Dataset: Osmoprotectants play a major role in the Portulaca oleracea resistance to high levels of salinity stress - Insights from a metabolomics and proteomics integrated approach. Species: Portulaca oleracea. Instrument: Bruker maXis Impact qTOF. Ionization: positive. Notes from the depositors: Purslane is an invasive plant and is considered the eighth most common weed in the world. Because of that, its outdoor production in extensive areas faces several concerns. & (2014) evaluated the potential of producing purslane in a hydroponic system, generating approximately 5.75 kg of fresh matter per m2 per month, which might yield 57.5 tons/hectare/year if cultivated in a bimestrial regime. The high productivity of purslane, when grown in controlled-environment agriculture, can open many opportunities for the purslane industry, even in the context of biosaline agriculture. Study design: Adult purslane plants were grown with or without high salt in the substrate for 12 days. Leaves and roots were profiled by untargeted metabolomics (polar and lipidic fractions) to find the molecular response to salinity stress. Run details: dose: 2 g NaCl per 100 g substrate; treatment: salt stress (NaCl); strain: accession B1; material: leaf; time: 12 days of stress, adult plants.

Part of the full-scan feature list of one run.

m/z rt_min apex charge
470.494 11.81 2.3e3 -
471.795 11.97 3.0e3 -
489.807 11.97 2.6e3 -
871.898 12.01 3.2e3 -
872.635 12.01 1.4e4 -
893.555 12.02 1.2e4 -
873.325 12.02 4.7e3 -
871.575 12.03 1.3e6 -
873.580 12.03 2.3e5 1
909.529 12.03 7.0e3 -
873.016 12.04 3.6e3 1
872.374 12.04 2.8e3 -
870.565 12.05 9.2e3 -
872.320 12.05 8.6e3 -
894.558 12.05 8.3e3 1
872.020 12.05 4.8e3 1
874.332 12.05 2.3e3 -
872.578 12.06 8.8e5 -
872.167 12.06 3.1e3 -
872.265 12.06 2.8e3 1
910.532 12.07 4.7e3 -
409.383 12.10 2.3e3 -
471.795 12.11 2.5e3 -
787.581 12.22 2.8e3 1
471.795 12.44 3.0e3 -
865.636 12.52 3.2e3 1
864.633 12.55 5.0e3 -
537.443 12.59 3.5e3 1
536.439 12.61 6.3e3 -
749.623 12.97 4.7e3 -
772.613 12.98 4.9e3 -
750.631 12.99 8.9e3 1
769.669 13.02 1.0e4 1
773.620 13.02 8.3e3 1
790.598 13.03 1.3e4 1
788.588 13.04 6.9e3 -
768.666 13.05 1.8e4 -
789.595 13.06 2.2e4 -
980.807 13.08 2.5e3 -
383.368 13.10 3.5e3 -
